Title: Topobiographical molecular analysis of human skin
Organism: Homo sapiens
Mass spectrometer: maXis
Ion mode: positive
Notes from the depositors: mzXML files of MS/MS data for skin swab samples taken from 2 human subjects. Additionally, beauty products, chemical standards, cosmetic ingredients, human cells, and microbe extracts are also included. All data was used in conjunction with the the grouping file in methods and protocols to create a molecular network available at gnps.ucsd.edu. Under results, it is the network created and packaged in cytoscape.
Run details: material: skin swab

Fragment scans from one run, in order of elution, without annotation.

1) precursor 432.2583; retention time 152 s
111.0395, 34 / 131.0682, 33 / 133.0831, 357
149.0516, 33 / 152.9827, 37 / 156.9549, 33
163.0752, 64 / 177.1095, 258 / 178.0730, 37
195.1162, 47 / 216.9566, 37 / 221.1329, 106
225.1322, 37 / 253.0968, 36 / 265.1611, 54
283.1796, 46 / 315.0783, 36 / 327.1968, 62
371.2303, 59 / 372.2257, 50 / 415.2514, 1000
416.2551, 266

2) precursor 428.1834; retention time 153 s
98.9814, 339 / 103.0536, 411 / 104.1034, 1000
111.0437, 465 / 124.9939, 768 / 157.0646, 429
184.0699, 893 / 192.9915, 411 / 193.0495, 375
225.9922, 375 / 227.1024, 375 / 237.0269, 357
240.0915, 465 / 288.9871, 357 / 320.1166, 357
349.1321, 375 / 385.2412, 357 / 387.1361, 357
393.9253, 357 / 404.1717, 500 / 410.1906, 732
412.1972, 429

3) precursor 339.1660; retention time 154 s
99.0248, 72 / 101.0393, 66 / 103.0181, 94
119.0121, 58 / 136.0794, 39 / 144.1101, 40
145.0352, 39 / 145.0666, 460 / 146.0674, 43
147.0436, 205 / 147.0644, 75 / 148.0469, 60
149.0832, 37 / 152.0472, 37 / 189.0911, 415
190.0917, 67 / 191.0717, 76 / 198.0762, 39
233.1185, 124 / 234.1152, 60 / 321.1729, 54
337.1022, 1000

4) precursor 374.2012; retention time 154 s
99.0257, 58 / 101.0039, 61 / 103.0189, 265
117.0350, 72 / 145.0659, 825 / 147.0450, 310
148.0470, 101 / 149.0414, 79 / 149.0597, 79
189.0921, 328 / 190.0954, 97 / 191.0715, 204
222.1620, 58 / 223.0540, 61 / 233.1173, 913
234.1176, 97 / 249.1146, 76 / 277.1420, 97
278.1484, 83 / 321.1697, 1000 / 322.1756, 337
356.2035, 58

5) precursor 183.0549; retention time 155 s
95.0474, 170 / 97.0285, 37 / 122.0383, 36
123.0422, 1000 / 124.0441, 96 / 125.0220, 76
125.0940, 34 / 137.0968, 43 / 138.0953, 36
139.0713, 32 / 140.0455, 303 / 141.0487, 36
141.9549, 56 / 147.0293, 33 / 147.0775, 32
153.0491, 34 / 155.0681, 554 / 156.0706, 76
157.9978, 36 / 159.0366, 37 / 181.0457, 85
181.0819, 48

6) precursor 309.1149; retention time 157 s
134.9707, 238 / 137.1320, 248 / 149.1293, 267
181.0458, 267 / 181.0813, 277 / 201.1104, 525
213.0618, 287 / 223.0994, 248 / 234.0848, 733
249.1491, 386 / 252.0983, 356 / 257.1392, 248
259.0749, 248 / 265.1583, 297 / 266.0688, 287
273.1680, 317 / 275.0882, 267 / 291.1179, 505
303.1106, 327 / 307.1119, 653 / 307.1492, 1000
307.2088, 248

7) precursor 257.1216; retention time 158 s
99.0443, 521 / 111.0374, 478 / 119.0890, 608
125.0591, 761 / 132.9733, 478 / 135.0779, 478
137.0575, 543 / 139.1115, 456 / 141.0878, 521
151.1097, 456 / 173.0940, 717 / 175.0193, 478
181.0873, 804 / 195.0945, 761 / 199.0987, 521
205.0811, 739 / 223.0875, 608 / 236.0422, 500
237.1072, 1000 / 237.1431, 500 / 239.1281, 587
239.1581, 913

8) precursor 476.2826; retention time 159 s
98.9814, 28 / 133.0834, 234 / 134.0862, 29
177.1081, 248 / 221.1392, 180 / 265.1599, 54
267.1510, 34 / 279.1321, 28 / 309.1833, 51
310.0871, 50 / 321.1057, 25 / 327.2021, 30
353.2136, 35 / 371.2207, 57 / 391.1151, 119
415.2532, 61 / 416.2630, 50 / 456.1495, 32
459.2777, 1000 / 460.2813, 250 / 461.2833, 67
474.2005, 30

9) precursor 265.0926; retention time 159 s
97.0956, 152 / 102.0449, 305 / 115.0533, 364
116.0534, 172 / 117.0683, 159 / 128.0624, 238
145.0615, 417 / 147.0446, 225 / 152.0620, 265
153.0663, 159 / 173.0568, 364 / 190.0609, 444
201.0674, 225 / 203.0695, 258 / 204.0717, 159
205.0836, 1000 / 207.0959, 808 / 208.1023, 311
217.0844, 325 / 221.1143, 252 / 249.1070, 550
263.1034, 179

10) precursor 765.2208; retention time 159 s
91.0548, 594 / 95.0456, 649 / 137.0553, 703
176.9976, 568 / 193.0329, 676 / 199.1044, 676
206.0866, 568 / 213.0445, 676 / 265.1040, 1000
273.0214, 594 / 439.1351, 649 / 475.1407, 730
484.1850, 594 / 498.1435, 622 / 592.6868, 622
600.7390, 703 / 601.1973, 811 / 603.2031, 973
616.3005, 730 / 667.2205, 784 / 723.4412, 784
762.2416, 594

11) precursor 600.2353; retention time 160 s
121.0643, 26 / 129.0674, 28 / 133.0651, 22
158.9966, 23 / 159.0779, 95 / 161.0928, 59
174.0640, 22 / 187.0749, 111 / 188.0830, 23
189.0895, 27 / 204.0744, 28 / 206.0933, 30
216.0752, 44 / 217.0795, 49 / 231.1029, 33
234.0881, 23 / 249.1096, 1000 / 250.1133, 230
251.1246, 83 / 267.1202, 341 / 268.1259, 64
283.1512, 26

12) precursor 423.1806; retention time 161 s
98.0658, 744 / 110.0342, 564 / 138.0276, 538
145.0664, 513 / 146.0619, 564 / 149.0396, 513
152.9606, 513 / 159.0768, 1000 / 167.0659, 590
175.0247, 538 / 192.0757, 641 / 236.1432, 590
239.0914, 615 / 249.1113, 718 / 275.1181, 615
293.0776, 590 / 318.0924, 641 / 327.0908, 769
333.2031, 564 / 344.1352, 667 / 352.1329, 667
385.1173, 641

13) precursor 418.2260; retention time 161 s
99.0242, 93 / 103.0189, 238 / 145.0655, 248
146.0688, 103 / 147.0463, 597 / 167.0678, 85
189.0916, 385 / 191.0730, 171 / 232.0367, 70
233.1182, 88 / 235.0972, 354 / 236.1029, 85
242.0641, 80 / 249.1156, 106 / 266.1534, 72
277.1443, 274 / 279.1216, 147 / 338.1131, 72
343.1217, 75 / 365.1985, 1000 / 366.1968, 264
387.1501, 78

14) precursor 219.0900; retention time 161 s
105.0329, 259 / 111.0415, 154 / 115.0525, 347
128.0596, 320 / 129.0684, 158 / 131.0479, 294
131.0836, 162 / 141.0659, 202 / 144.0545, 145
157.0618, 233 / 159.0793, 276 / 173.0616, 145
173.0803, 171 / 174.0622, 136 / 186.0662, 197
187.0738, 145 / 189.0893, 1000 / 190.0511, 211
191.1049, 408 / 199.0905, 140 / 201.0901, 334
215.0183, 132

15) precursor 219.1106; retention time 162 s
101.0581, 574 / 103.0497, 38 / 109.0995, 43
111.0427, 1000 / 112.0461, 107 / 115.0515, 40
129.0529, 965 / 130.0577, 120 / 133.0995, 38
137.0934, 65 / 147.0631, 83 / 155.1024, 93
157.0138, 40 / 159.1144, 38 / 183.0982, 190
187.0419, 38 / 189.0892, 73 / 190.0490, 38
191.1054, 43 / 201.1095, 844 / 202.1125, 248
217.1019, 116

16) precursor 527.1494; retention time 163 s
110.0404, 82 / 125.0280, 82 / 145.0472, 79
153.0513, 137 / 155.0701, 86 / 176.0797, 79
181.0466, 835 / 185.0797, 254 / 199.0570, 113
218.9907, 100 / 219.0996, 93 / 244.0881, 82
257.1106, 89 / 267.1554, 155 / 309.1225, 117
309.1668, 86 / 325.0864, 113 / 343.0998, 131
353.1967, 93 / 365.1278, 127 / 418.2009, 89
525.2867, 1000

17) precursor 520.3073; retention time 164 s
133.0853, 337 / 134.0899, 66 / 177.1091, 273
221.1399, 77 / 261.1141, 77 / 265.1649, 57
267.1564, 84 / 279.1170, 81 / 281.1332, 110
309.1864, 112 / 336.1052, 62 / 337.1013, 97
397.2411, 64 / 415.2534, 123 / 498.4840, 97
498.9886, 57 / 503.3031, 1000 / 504.3080, 364
505.3110, 59 / 507.4856, 88 / 517.2189, 137
518.2222, 59

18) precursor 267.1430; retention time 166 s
95.0823, 110 / 105.0663, 106 / 119.0456, 133
121.0278, 133 / 123.0784, 151 / 150.0216, 119
159.0817, 110 / 173.1018, 110 / 175.0365, 225
175.0692, 179 / 184.0735, 119 / 193.0839, 151
207.0658, 312 / 212.9805, 124 / 214.0962, 106
226.1446, 106 / 229.0691, 110 / 247.1279, 188
248.1334, 106 / 249.1062, 179 / 265.1014, 1000
265.1368, 661

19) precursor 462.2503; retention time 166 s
99.0230, 31 / 103.0198, 88 / 121.0294, 23
145.0658, 78 / 147.0453, 515 / 148.0474, 79
149.0432, 29 / 189.0923, 126 / 191.0716, 346
192.0759, 40 / 193.0697, 32 / 233.1181, 31
235.0973, 154 / 236.0996, 23 / 277.1451, 27
279.1257, 140 / 321.1657, 22 / 367.1763, 57
368.1773, 21 / 409.2236, 1000 / 410.2252, 213
411.2195, 75

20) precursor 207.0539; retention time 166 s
91.0529, 94 / 99.0467, 55 / 107.0499, 103
119.0486, 355 / 121.0279, 96 / 122.0361, 72
123.0860, 68 / 147.0429, 467 / 148.0443, 110
149.0186, 110 / 149.0918, 171 / 150.0317, 55
151.1098, 61 / 157.0383, 77 / 161.0968, 90
175.0373, 1000 / 176.0402, 292 / 179.0760, 55
190.0695, 57 / 192.0387, 197 / 193.0395, 75
197.0116, 66

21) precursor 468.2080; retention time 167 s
105.0716, 592 / 133.0307, 426 / 151.0379, 518
152.0473, 463 / 160.0462, 463 / 191.0803, 759
193.0854, 444 / 205.0877, 463 / 209.9882, 481
225.1047, 500 / 242.0950, 815 / 267.1678, 518
314.0974, 444 / 325.1412, 555 / 347.1465, 1000
361.1324, 463 / 388.1500, 500 / 391.1562, 481
421.1809, 611 / 433.1599, 629 / 434.1648, 778
451.1647, 796

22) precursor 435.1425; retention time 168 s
107.0463, 77 / 137.0204, 159 / 167.0681, 1000
181.0454, 297 / 219.0975, 236 / 221.0783, 111
233.0806, 480 / 235.0934, 241 / 245.0784, 85
251.0877, 151 / 251.1209, 101 / 252.0972, 130
263.0920, 323 / 264.0916, 111 / 313.1405, 77
368.1279, 101 / 371.1422, 82 / 387.1419, 119
388.1434, 80 / 399.1418, 191 / 417.1525, 504
418.1507, 220

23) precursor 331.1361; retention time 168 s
105.0304, 314 / 122.0358, 141 / 128.0614, 144
137.0560, 196 / 149.0591, 1000 / 150.0607, 190
151.0728, 484 / 157.0615, 141 / 163.0720, 118
167.0847, 144 / 177.0914, 114 / 181.0517, 209
194.0727, 144 / 195.0806, 258 / 196.0772, 118
198.0701, 147 / 210.0680, 232 / 253.1202, 134
255.0976, 235 / 282.1169, 118 / 287.1264, 650
313.1392, 327

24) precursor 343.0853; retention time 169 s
97.0269, 38 / 105.0321, 78 / 108.0179, 25
109.0267, 25 / 110.0355, 34 / 123.0065, 23
127.0358, 26 / 140.0451, 47 / 145.0480, 21
153.0529, 39 / 155.0681, 40 / 163.0742, 255
164.0773, 41 / 181.0477, 1000 / 182.0507, 83
199.0577, 72 / 283.0778, 24 / 325.0903, 183
326.0914, 26

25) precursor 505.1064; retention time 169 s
114.0981, 315 / 125.0569, 383 / 137.0622, 315
167.0672, 438 / 181.0449, 329 / 182.0501, 356
187.0690, 356 / 211.1306, 424 / 213.1866, 370
224.1042, 370 / 229.0119, 342 / 246.9916, 356
252.1267, 315 / 264.1040, 329 / 283.1478, 1000
342.1903, 315 / 345.0982, 411 / 386.0805, 356
417.1038, 356 / 486.4624, 329 / 502.1231, 698
503.1141, 479

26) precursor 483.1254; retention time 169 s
97.0250, 45 / 110.0320, 36 / 137.0552, 46
140.0452, 71 / 153.0524, 80 / 171.0655, 34
181.0475, 1000 / 182.0503, 82 / 199.0561, 52
203.0623, 38 / 207.0667, 48 / 225.1033, 36
231.0617, 150 / 232.0675, 59 / 241.0688, 40
249.0744, 41 / 283.0753, 51 / 283.1500, 66
325.0858, 67 / 343.0999, 122 / 451.1609, 37
481.2467, 35

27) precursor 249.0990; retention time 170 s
115.0523, 1000 / 128.0585, 351 / 129.0691, 345
131.0476, 362 / 131.0831, 282 / 141.0686, 816
143.0851, 259 / 144.0537, 443 / 157.0257, 282
157.0626, 276 / 158.0663, 276 / 159.0777, 609
161.0947, 339 / 173.0573, 299 / 174.0670, 259
187.0742, 971 / 189.0921, 764 / 193.0836, 253
204.0746, 764 / 219.1011, 328 / 231.1010, 782
232.1031, 276

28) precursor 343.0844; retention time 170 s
91.0472, 39 / 96.0795, 39 / 105.0319, 430
106.0378, 44 / 108.0184, 44 / 125.0213, 39
163.0732, 1000 / 164.0771, 114 / 177.0874, 41
181.0490, 157 / 182.0439, 58 / 183.0526, 68
199.0687, 43 / 260.1736, 41 / 271.1650, 61
303.6750, 48 / 307.1808, 39 / 309.1388, 39
325.0786, 60 / 326.0845, 39 / 341.0511, 39
341.1858, 80

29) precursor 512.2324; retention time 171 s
147.0492, 308 / 181.0433, 585 / 199.0539, 457
210.0458, 287 / 267.1538, 404 / 289.1006, 277
295.0720, 287 / 340.0973, 287 / 343.1022, 479
343.1731, 287 / 354.1203, 277 / 365.1444, 298
439.1268, 351 / 456.2568, 404 / 493.2398, 1000
494.2451, 489

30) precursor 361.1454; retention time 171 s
105.0314, 460 / 116.0538, 83 / 137.0604, 76
147.0607, 79 / 157.0655, 121 / 157.0870, 76
163.0744, 1000 / 164.0773, 114 / 165.0860, 130
169.0660, 79 / 181.0821, 200 / 189.0912, 92
194.0895, 76 / 207.1006, 79 / 233.0583, 89
251.0703, 76 / 265.0678, 86 / 272.0662, 76
283.0916, 117 / 307.1984, 108 / 313.1429, 79
325.1612, 111

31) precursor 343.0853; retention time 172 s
99.0426, 32 / 105.0324, 196 / 109.0263, 36
110.0321, 25 / 125.0220, 36 / 127.0366, 55
138.0330, 21 / 140.0452, 30 / 153.0550, 26
155.0692, 45 / 163.0735, 709 / 164.0762, 51
177.0915, 29 / 181.0477, 1000 / 182.0503, 99
199.0579, 159 / 247.1042, 22 / 262.1272, 21
283.0776, 24 / 325.0886, 325 / 326.1003, 75
341.1881, 33

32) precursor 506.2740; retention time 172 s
99.0228, 67 / 103.0180, 260 / 105.0206, 59
119.0132, 61 / 145.0675, 181 / 147.0466, 730
148.0441, 156 / 189.0962, 61 / 191.0725, 396
213.1934, 59 / 235.0980, 211 / 236.0961, 98
267.1579, 93 / 279.1247, 181 / 281.1366, 69
337.1011, 71 / 367.1665, 65 / 411.2034, 276
412.2031, 69 / 453.2492, 1000 / 454.2508, 207
471.2632, 59

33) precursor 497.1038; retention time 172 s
108.0190, 21 / 110.0317, 29 / 140.0465, 50
153.0524, 80 / 155.0665, 22 / 181.0479, 1000
182.0516, 111 / 199.0573, 94 / 325.0892, 108
337.1053, 35 / 338.1059, 20 / 343.1003, 193
344.1037, 48

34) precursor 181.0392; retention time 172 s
95.0184, 181 / 101.0952, 153 / 107.0688, 611
108.0206, 257 / 110.0341, 278 / 111.0375, 167
118.0262, 167 / 119.0500, 167 / 123.0220, 188
123.0397, 243 / 125.0565, 285 / 141.0666, 194
145.0975, 153 / 150.0582, 160 / 151.0643, 174
153.0531, 493 / 154.0549, 285 / 154.1209, 167
157.9778, 160 / 158.9514, 160 / 163.0202, 160
163.1295, 1000

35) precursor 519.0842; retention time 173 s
123.0176, 379 / 167.0377, 362 / 176.0052, 397
181.0460, 1000 / 195.0352, 362 / 211.0902, 655
253.0178, 414 / 262.1175, 397 / 273.0871, 517
343.0626, 414 / 343.1021, 724 / 347.1512, 414
359.0799, 379 / 359.1616, 517 / 384.1649, 431
413.1584, 483 / 432.1678, 362 / 465.1873, 379
498.4859, 448 / 500.2846, 414 / 502.0946, 414
507.9939, 379

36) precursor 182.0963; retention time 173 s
107.0682, 107 / 113.0244, 26 / 129.0200, 20
145.0148, 22 / 147.0305, 30 / 154.0727, 74
163.0241, 25 / 163.1310, 1000 / 164.1346, 111

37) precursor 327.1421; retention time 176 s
94.0415, 66 / 104.0530, 76 / 107.0686, 262
133.0626, 108 / 135.0794, 70 / 137.0578, 380
137.0972, 74 / 138.0591, 160 / 151.0724, 94
163.0745, 206 / 163.1315, 1000 / 164.1374, 170
203.1050, 116 / 209.1535, 94 / 247.1261, 64
249.1095, 82 / 263.1053, 88 / 283.1249, 62
285.2749, 136 / 286.2795, 90 / 295.1317, 186
325.1907, 138

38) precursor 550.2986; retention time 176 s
99.0228, 29 / 103.0191, 239 / 104.0201, 30
145.0642, 116 / 147.0451, 356 / 148.0477, 44
149.0435, 38 / 189.0898, 33 / 191.0716, 195
192.0759, 50 / 234.1229, 33 / 235.0976, 189
277.1435, 33 / 279.1234, 89 / 323.1489, 88
367.1744, 35 / 455.2278, 74 / 456.2339, 38
497.2750, 1000 / 498.2786, 282 / 499.2783, 75
547.2136, 35

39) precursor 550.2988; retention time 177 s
103.0189, 208 / 145.0674, 123 / 147.0463, 582
191.0714, 252 / 192.0748, 67 / 193.0706, 75
233.1169, 64 / 235.0984, 182 / 267.1549, 235
277.1491, 65 / 279.1247, 148 / 285.1279, 734
286.1314, 202 / 309.1698, 89 / 323.1465, 79
401.1546, 100 / 455.2267, 104 / 497.2751, 1000
498.2813, 354 / 499.2707, 156 / 515.2886, 70
531.2292, 70

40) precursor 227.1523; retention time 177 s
99.0440, 170 / 109.1004, 211 / 111.0806, 154
119.0830, 113 / 121.0991, 203 / 123.0777, 461
125.0937, 521 / 126.0963, 111 / 127.1092, 193
133.1012, 115 / 147.1144, 111 / 149.1322, 144
151.1096, 400 / 152.1108, 199 / 153.0881, 191
167.1404, 102 / 169.1207, 236 / 171.1002, 248
173.1299, 209 / 191.1420, 416 / 209.1514, 1000
210.1545, 211

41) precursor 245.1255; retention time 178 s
97.0991, 298 / 107.0847, 202 / 117.0691, 128
125.0933, 583 / 135.0863, 138 / 141.0643, 142
153.0881, 344 / 163.1095, 170 / 170.0757, 133
171.0993, 1000 / 172.1036, 312 / 181.1217, 174
189.1092, 619 / 190.1144, 174 / 191.1399, 165
207.1399, 133 / 214.0839, 243 / 219.0852, 271
227.1228, 605 / 228.1289, 193 / 232.0881, 138
243.0652, 170

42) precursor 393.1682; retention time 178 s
122.0383, 611 / 127.0771, 805 / 147.1162, 638
185.0487, 555 / 185.1100, 972 / 196.9948, 638
219.0938, 722 / 251.0468, 1000 / 251.1082, 722
259.1102, 695 / 263.1131, 638 / 263.1679, 611
270.0989, 611 / 277.0869, 638 / 282.0633, 583
282.0867, 583 / 285.1134, 583 / 299.0985, 583
302.1319, 722 / 306.1435, 638 / 335.1583, 583
359.1949, 583

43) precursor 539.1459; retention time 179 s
151.0396, 357 / 157.0596, 428 / 189.0484, 447
207.0942, 411 / 211.0931, 678 / 229.9095, 375
231.9125, 393 / 267.1481, 447 / 272.0860, 393
274.1033, 375 / 282.1101, 393 / 299.0916, 375
313.0829, 625 / 319.1144, 482 / 330.9495, 393
377.1133, 625 / 437.1210, 411 / 458.1134, 393
461.1311, 411 / 498.4914, 1000 / 507.5236, 393
522.3073, 464

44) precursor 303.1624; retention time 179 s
98.9735, 553 / 105.0329, 553 / 109.0582, 605
123.0456, 948 / 134.9824, 632 / 149.0444, 790
167.1049, 684 / 181.1158, 553 / 184.1060, 579
193.1490, 710 / 206.0740, 579 / 211.0902, 605
245.0396, 605 / 249.1744, 605 / 255.1094, 737
255.2523, 632 / 264.0686, 842 / 267.1604, 1000
282.0786, 579 / 285.0799, 658 / 286.0576, 605
301.1930, 737

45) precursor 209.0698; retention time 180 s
102.0455, 65 / 103.0541, 131 / 117.0333, 64
118.0412, 70 / 119.0469, 68 / 120.0533, 52
121.0616, 157 / 131.0473, 140 / 133.0254, 64
145.0268, 224 / 147.0423, 82 / 149.0584, 385
150.0612, 60 / 163.0712, 107 / 167.0376, 51
177.0531, 1000 / 178.0570, 97 / 181.0477, 131
181.0836, 150 / 191.0679, 412 / 192.0718, 62
194.0573, 68

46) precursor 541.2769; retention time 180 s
99.0248, 40 / 101.0378, 39 / 103.0201, 162
119.0127, 60 / 137.0552, 44 / 145.0675, 216
147.0456, 1000 / 148.0479, 54 / 149.0481, 77
181.0478, 38 / 183.0634, 51 / 189.0911, 130
190.0985, 40 / 191.0716, 483 / 233.1198, 61
235.0977, 209 / 236.0996, 38 / 277.1411, 45
280.1232, 48 / 321.1722, 68 / 323.1447, 40
467.1402, 55

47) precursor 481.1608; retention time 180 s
122.0335, 345 / 137.0583, 1000 / 138.0596, 73
147.0413, 86 / 158.0652, 83 / 161.0563, 73
168.0618, 77 / 180.1190, 86 / 181.0862, 73
185.0783, 77 / 213.0560, 83 / 222.0645, 134
237.0905, 208 / 265.0855, 118 / 277.0854, 83
285.1073, 147 / 289.1053, 77 / 297.1121, 201
305.1180, 77 / 310.0834, 77 / 327.1201, 77
421.1582, 313

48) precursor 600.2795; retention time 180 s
145.0619, 161 / 167.0679, 162 / 168.0724, 68
173.0565, 220 / 180.0854, 86 / 190.0601, 163
201.0029, 66 / 205.0837, 504 / 217.0841, 228
235.0936, 365 / 247.0926, 89 / 265.1038, 1000
266.1090, 236 / 308.0969, 70 / 308.1334, 129
339.1164, 78 / 401.1578, 440 / 402.1615, 91
419.1663, 93 / 519.1666, 73 / 581.2978, 196
582.3029, 73

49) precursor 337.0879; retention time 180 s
97.0269, 500 / 106.0704, 500 / 120.0848, 659
127.0390, 591 / 138.0252, 591 / 156.0744, 500
180.0763, 523 / 201.0289, 568 / 207.0626, 546
220.0983, 614 / 235.0931, 523 / 247.1635, 500
256.1455, 568 / 264.0799, 523 / 264.1266, 637
265.9763, 523 / 295.0855, 568 / 309.1610, 523
328.0837, 591 / 335.1144, 1000 / 335.1796, 614
335.2163, 523

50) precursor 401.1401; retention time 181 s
123.0415, 173 / 156.0545, 221 / 167.0682, 585
205.0842, 241 / 208.0538, 166 / 217.0838, 959
234.0648, 180 / 247.0905, 376 / 250.0608, 169
272.1493, 260 / 291.0977, 244 / 310.0844, 228
311.1229, 169 / 319.0909, 166 / 323.1244, 189
330.1073, 430 / 331.1156, 492 / 343.1141, 253
351.1188, 672 / 371.1452, 221 / 383.1456, 1000
384.1477, 232

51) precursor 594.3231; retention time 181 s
101.0391, 246 / 103.0183, 189 / 104.0205, 133
145.0659, 148 / 147.0458, 288 / 167.0694, 216
173.0581, 220 / 189.0893, 148 / 190.0601, 326
191.0718, 322 / 192.0736, 136 / 205.0841, 295
217.0839, 364 / 219.0997, 144 / 235.0953, 420
265.1039, 1000 / 309.1642, 125 / 330.1093, 117
337.1075, 136 / 401.1595, 299 / 541.3002, 845
542.3025, 197

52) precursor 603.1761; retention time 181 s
167.0676, 720 / 181.0451, 495 / 182.0470, 323
193.1018, 290 / 265.0981, 419 / 265.1679, 269
267.1072, 290 / 291.1237, 678 / 307.1494, 355
325.0871, 366 / 330.1069, 602 / 337.1058, 366
365.1246, 355 / 432.1384, 280 / 441.1535, 344
488.1737, 280 / 520.1552, 280 / 599.3127, 495
600.1989, 398 / 600.3091, 1000 / 600.6939, 645
601.3916, 301

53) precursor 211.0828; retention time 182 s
105.0303, 304 / 106.0386, 304 / 113.9622, 304
122.0404, 367 / 133.0948, 468 / 134.1059, 304
137.0528, 317 / 149.0579, 848 / 149.0880, 380
151.1096, 519 / 167.0669, 1000 / 167.1097, 304
173.0756, 329 / 173.1306, 317 / 177.0551, 456
177.0874, 317 / 178.0995, 304 / 191.0700, 342
191.1044, 481 / 192.0727, 329 / 207.0540, 304
209.0761, 532

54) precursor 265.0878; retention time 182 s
95.0881, 325 / 99.0822, 338 / 109.0934, 299
110.9725, 299 / 115.0536, 312 / 117.0712, 286
133.0627, 377 / 134.1013, 364 / 146.0641, 299
155.0601, 325 / 173.0585, 338 / 177.0530, 312
190.0569, 662 / 205.0810, 597 / 209.1116, 390
214.0786, 377 / 217.0869, 299 / 223.1141, 299
245.0709, 506 / 249.1427, 416 / 263.0835, 805
263.1213, 1000

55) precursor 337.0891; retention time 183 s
109.0644, 263 / 131.0431, 329 / 133.0902, 276
145.0854, 263 / 149.0928, 263 / 177.0609, 355
178.0570, 316 / 181.9621, 276 / 189.1112, 303
193.0825, 289 / 196.1807, 329 / 209.1045, 250
211.0900, 250 / 217.0883, 276 / 219.1378, 316
234.9895, 276 / 245.1337, 434 / 295.1982, 263
301.1574, 263 / 335.1016, 421 / 335.1485, 434
335.1811, 1000

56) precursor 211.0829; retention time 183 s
105.0308, 381 / 107.0838, 268 / 109.0992, 773
119.0838, 289 / 123.0805, 423 / 125.0942, 258
133.1006, 412 / 135.0762, 371 / 135.1146, 1000
137.0951, 515 / 150.0661, 247 / 151.1423, 381
153.0862, 237 / 157.0246, 351 / 163.0684, 258
167.1044, 351 / 175.1472, 526 / 177.0487, 299
181.0916, 258 / 193.0835, 515 / 193.1129, 299
193.1555, 268

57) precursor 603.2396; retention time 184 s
137.0994, 68 / 143.0523, 73 / 181.0434, 86
208.9838, 76 / 209.0459, 245 / 209.0761, 91
211.0901, 68 / 212.0922, 68 / 227.0582, 359
245.0676, 432 / 263.0812, 260 / 264.0803, 104
267.1562, 70 / 323.0901, 73 / 337.0973, 89
365.1341, 201 / 415.1622, 1000 / 416.1685, 320
417.1425, 115 / 433.1703, 104 / 445.1842, 76
552.1467, 76

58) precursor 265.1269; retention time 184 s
91.0529, 153 / 99.0427, 153 / 105.0654, 317
113.0429, 165 / 115.0560, 165 / 129.0547, 177
135.0770, 226 / 167.1037, 207 / 169.0970, 159
173.0560, 463 / 174.0553, 153 / 191.1100, 183
193.0756, 153 / 205.0829, 549 / 209.1153, 1000
210.1178, 250 / 231.1325, 207 / 233.1250, 201
247.0884, 183 / 249.1458, 689 / 261.0370, 153
263.1225, 281

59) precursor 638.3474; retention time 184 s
99.0244, 49 / 101.0381, 83 / 103.0201, 285
121.0303, 50 / 145.0663, 126 / 147.0453, 462
148.0456, 111 / 189.0940, 58 / 191.0724, 270
233.1164, 58 / 235.0965, 135 / 279.1252, 208
280.1240, 74 / 323.1501, 142 / 324.1533, 73
367.1768, 116 / 543.2775, 82 / 544.2809, 72
585.3274, 1000 / 586.3286, 408 / 587.3337, 147
603.3387, 52

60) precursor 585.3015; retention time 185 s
103.0197, 206 / 116.9916, 87 / 121.0650, 135
145.0668, 302 / 147.0458, 1000 / 148.0484, 141
149.0490, 138 / 161.1157, 87 / 189.0918, 338
191.0713, 637 / 192.0756, 119 / 193.0848, 125
201.0701, 90 / 233.1179, 109 / 235.0970, 672
235.1267, 87 / 250.1229, 87 / 277.1377, 225
279.1219, 241 / 295.1504, 129 / 318.1454, 87
583.3694, 116
